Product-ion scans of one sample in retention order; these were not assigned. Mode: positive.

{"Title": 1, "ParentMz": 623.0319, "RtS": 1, "mass_to_charge": [289.9435,331.9533,351.9620,393.9691,413.9775,415.9740,455.9876,457.9825,475.9943,477.9872,540.0065,541.0121,558.0142,623.0316], "int": [6,9,7,15,10,8,13,6,21,31,80,9,23,100]}

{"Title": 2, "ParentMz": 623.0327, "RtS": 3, "mass_to_charge": [289.9448,331.9539,351.9623,393.9706,413.9743,415.9703,455.9893,457.9865,475.9933,477.9870,540.0065,541.0089,558.0159,623.0316], "int": [6,10,6,19,8,10,15,6,15,26,79,12,26,100]}

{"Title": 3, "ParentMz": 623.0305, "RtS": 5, "mass_to_charge": [329.9619,331.9551,351.9635,393.9727,413.9762,415.9737,455.9877,457.9806,475.9932,477.9900,540.0065,541.0095,558.0183,623.0316], "int": [6,7,6,15,9,11,15,7,20,33,79,6,27,100]}

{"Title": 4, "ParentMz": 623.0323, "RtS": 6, "mass_to_charge": [289.9459,331.9555,351.9610,393.9698,413.9767,415.9718,455.9895,475.9945,477.9892,540.0068,541.0080,558.0175,559.0226,623.0318], "int": [7,11,7,18,13,10,17,19,32,88,15,32,6,100]}

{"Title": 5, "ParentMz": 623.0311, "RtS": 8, "mass_to_charge": [289.9464,331.9545,351.9619,393.9732,413.9768,415.9732,455.9881,475.9935,477.9905,478.9921,540.0068,541.0060,558.0172,623.0311], "int": [9,10,5,17,11,12,23,20,39,6,89,11,35,100]}

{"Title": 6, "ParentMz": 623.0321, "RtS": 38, "mass_to_charge": [331.9526,351.9599,393.9728,413.9756,415.9750,455.9899,457.9819,475.9944,477.9897,540.0068,541.0066,558.0159,559.0187,623.0317], "int": [9,6,17,12,8,17,5,16,36,73,14,23,6,100]}

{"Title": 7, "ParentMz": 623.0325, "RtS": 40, "mass_to_charge": [289.9466,290.9258,291.9372,331.9548,393.9718,413.9773,415.9727,455.9885,475.9911,477.9910,540.0052,541.0100,558.0180,623.0326], "int": [8,7,6,10,14,15,15,12,19,33,91,12,31,100]}

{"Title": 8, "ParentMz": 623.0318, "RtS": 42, "mass_to_charge": [287.9524,289.9451,331.9558,351.9636,393.9713,413.9776,415.9780,455.9879,475.9951,477.9890,540.0070,541.0104,558.0179,623.0327], "int": [5,9,10,7,21,11,12,17,15,30,88,11,31,100]}

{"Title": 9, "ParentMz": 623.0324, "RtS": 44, "mass_to_charge": [289.9466,331.9584,351.9616,393.9716,413.9788,415.9753,455.9850,475.9938,477.9906,478.9789,540.0056,541.0089,558.0145,623.0334], "int": [7,6,8,14,12,7,14,21,34,5,95,10,29,100]}

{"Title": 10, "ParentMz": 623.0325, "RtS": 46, "mass_to_charge": [331.9556,351.9615,393.9697,413.9781,415.9758,455.9879,457.9872,475.9942,477.9881,478.9898,540.0063,541.0095,558.0157,623.0323], "int": [9,8,15,9,14,11,5,17,28,5,80,14,34,100]}

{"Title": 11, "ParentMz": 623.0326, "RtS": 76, "mass_to_charge": [269.9389,289.9437,331.9563,351.9583,393.9716,413.9780,415.9723,455.9875,475.9924,477.9883,540.0059,541.0065,558.0177,623.0331], "int": [6,5,10,5,14,15,10,15,15,26,74,9,21,100]}

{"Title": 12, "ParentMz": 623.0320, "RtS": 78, "mass_to_charge": [289.9464,290.9318,331.9565,351.9632,393.9702,413.9792,415.9735,455.9880,475.9935,477.9889,540.0062,541.0071,558.0196,623.0316], "int": [8,6,7,7,25,10,10,14,19,33,97,11,28,100]}

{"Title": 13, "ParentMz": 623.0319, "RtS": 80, "mass_to_charge": [287.9465,289.9485,331.9564,393.9728,413.9790,415.9751,455.9889,457.9827,475.9941,477.9891,540.0068,541.0077,558.0153,623.0314], "int": [6,6,10,18,13,11,19,6,17,30,75,13,27,100]}

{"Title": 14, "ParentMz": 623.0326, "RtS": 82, "mass_to_charge": [289.9448,331.9538,351.9611,353.9566,393.9704,413.9770,415.9719,455.9902,475.9975,477.9895,540.0061,541.0084,558.0179,623.0327], "int": [7,8,9,6,20,13,11,17,20,39,82,11,31,100]}

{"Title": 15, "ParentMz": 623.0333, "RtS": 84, "mass_to_charge": [269.9371,331.9554,351.9612,393.9705,413.9778,415.9721,455.9880,457.9803,475.9919,477.9900,540.0060,541.0113,558.0161,623.0322], "int": [5,9,7,16,10,10,16,6,14,31,84,11,24,100]}

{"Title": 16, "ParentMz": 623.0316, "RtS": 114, "mass_to_charge": [289.9437,331.9516,351.9637,393.9715,413.9749,415.9707,455.9868,457.9875,475.9941,477.9895,540.0054,541.0118,558.0172,623.0328], "int": [6,6,6,14,10,10,16,6,18,30,80,7,23,100]}

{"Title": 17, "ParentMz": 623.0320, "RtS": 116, "mass_to_charge": [289.9441,331.9526,351.9598,393.9727,413.9755,415.9730,455.9863,457.9827,475.9923,477.9903,540.0055,541.0085,558.0151,623.0316], "int": [6,6,8,19,9,11,17,6,20,35,89,12,26,100]}

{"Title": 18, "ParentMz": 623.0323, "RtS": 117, "mass_to_charge": [289.9461,331.9532,373.9662,393.9734,413.9765,415.9720,455.9861,475.9934,477.9882,540.0057,541.0097,558.0157,559.0219,623.0307], "int": [6,10,5,16,9,12,13,19,27,77,9,25,5,100]}

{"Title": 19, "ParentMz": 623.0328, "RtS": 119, "mass_to_charge": [287.9466,331.9526,393.9699,413.9757,415.9728,455.9887,457.9845,475.9929,477.9903,540.0075,541.0093,558.0181,559.0175,623.0341], "int": [6,8,16,13,12,14,5,15,34,90,8,26,6,100]}

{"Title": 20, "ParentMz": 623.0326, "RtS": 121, "mass_to_charge": [289.9445,331.9529,351.9594,393.9730,413.9756,415.9731,455.9872,457.9831,475.9973,477.9878,540.0061,541.0105,558.0175,623.0335], "int": [5,8,7,15,15,13,21,6,17,32,79,10,25,100]}

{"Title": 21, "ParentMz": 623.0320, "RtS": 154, "mass_to_charge": [331.9501,351.9668,353.9578,393.9703,413.9785,415.9709,455.9855,475.9930,477.9916,540.0067,541.0076,558.0197,559.0177,623.0320], "int": [6,5,5,13,8,8,17,18,33,85,12,26,5,100]}

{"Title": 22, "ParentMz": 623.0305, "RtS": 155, "mass_to_charge": [289.9452,331.9535,351.9604,393.9715,395.9641,413.9801,415.9745,455.9860,475.9914,477.9897,540.0054,541.0107,558.0139,623.0316], "int": [6,10,6,11,5,13,11,13,16,28,84,14,27,100]}

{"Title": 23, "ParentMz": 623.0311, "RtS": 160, "mass_to_charge": [289.9463,331.9561,393.9724,413.9779,415.9745,455.9880,457.9814,475.9940,477.9915,478.9840,540.0066,541.0050,558.0140,623.0315], "int": [5,7,14,13,12,15,5,20,30,5,76,8,28,100]}

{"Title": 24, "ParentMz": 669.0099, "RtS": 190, "mass_to_charge": [169.9780,171.9741,274.9994,276.9962,345.0032,346.0056,347.0006,348.0036,348.9974,364.9881,366.9866], "int": [6,4,9,6,100,13,61,8,6,6,4]}

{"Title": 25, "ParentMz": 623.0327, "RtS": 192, "mass_to_charge": [289.9445,290.9277,331.9562,351.9567,393.9713,413.9789,415.9752,455.9902,475.9933,477.9892,540.0066,541.0149,558.0186,623.0322], "int": [5,4,8,5,12,9,11,14,16,18,77,9,21,100]}

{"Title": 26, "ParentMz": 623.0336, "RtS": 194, "mass_to_charge": [289.9399,331.9548,393.9720,413.9752,415.9749,455.9865,457.9810,475.9966,477.9901,540.0054,541.0095,558.0178,559.0156,623.0330], "int": [5,10,15,10,7,11,5,14,35,79,10,21,5,100]}

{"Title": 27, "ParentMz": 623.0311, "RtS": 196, "mass_to_charge": [289.9462,331.9539,351.9630,393.9706,413.9775,415.9727,455.9869,457.9818,475.9948,477.9904,540.0077,541.0092,558.0176,623.0330], "int": [7,7,8,20,11,14,17,5,19,32,90,10,30,100]}

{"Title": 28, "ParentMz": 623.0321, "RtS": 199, "mass_to_charge": [291.9405,331.9521,351.9621,393.9702,413.9769,415.9713,455.9865,475.9966,477.9886,494.0011,540.0063,541.0086,558.0155,623.0330], "int": [5,7,6,24,13,7,13,21,33,5,82,12,29,100]}

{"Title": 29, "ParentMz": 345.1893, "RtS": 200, "mass_to_charge": [105.0315,145.0534,146.0242,163.0728,165.0560,177.0892,178.0908,207.1002,215.1190,219.0654,257.0791,298.1554,299.1578,326.1497], "int": [8,9,10,33,13,78,10,11,23,14,11,100,16,12]}

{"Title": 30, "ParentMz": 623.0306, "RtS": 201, "mass_to_charge": [290.9284,331.9545,351.9597,393.9719,413.9775,415.9743,455.9905,475.9936,477.9895,478.9876,540.0063,541.0115,558.0211,623.0338], "int": [5,10,5,10,8,11,12,13,34,5,77,7,26,100]}

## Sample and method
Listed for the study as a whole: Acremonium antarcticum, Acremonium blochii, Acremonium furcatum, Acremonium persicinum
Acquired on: impact HD
Study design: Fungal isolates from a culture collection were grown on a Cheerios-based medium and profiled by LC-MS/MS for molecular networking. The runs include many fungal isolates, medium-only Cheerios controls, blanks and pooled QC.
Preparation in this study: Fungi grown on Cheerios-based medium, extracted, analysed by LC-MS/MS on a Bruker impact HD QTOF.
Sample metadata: medium: Cheerios-based medium; method: LC-MS/MS, Bruker impact HD
Project: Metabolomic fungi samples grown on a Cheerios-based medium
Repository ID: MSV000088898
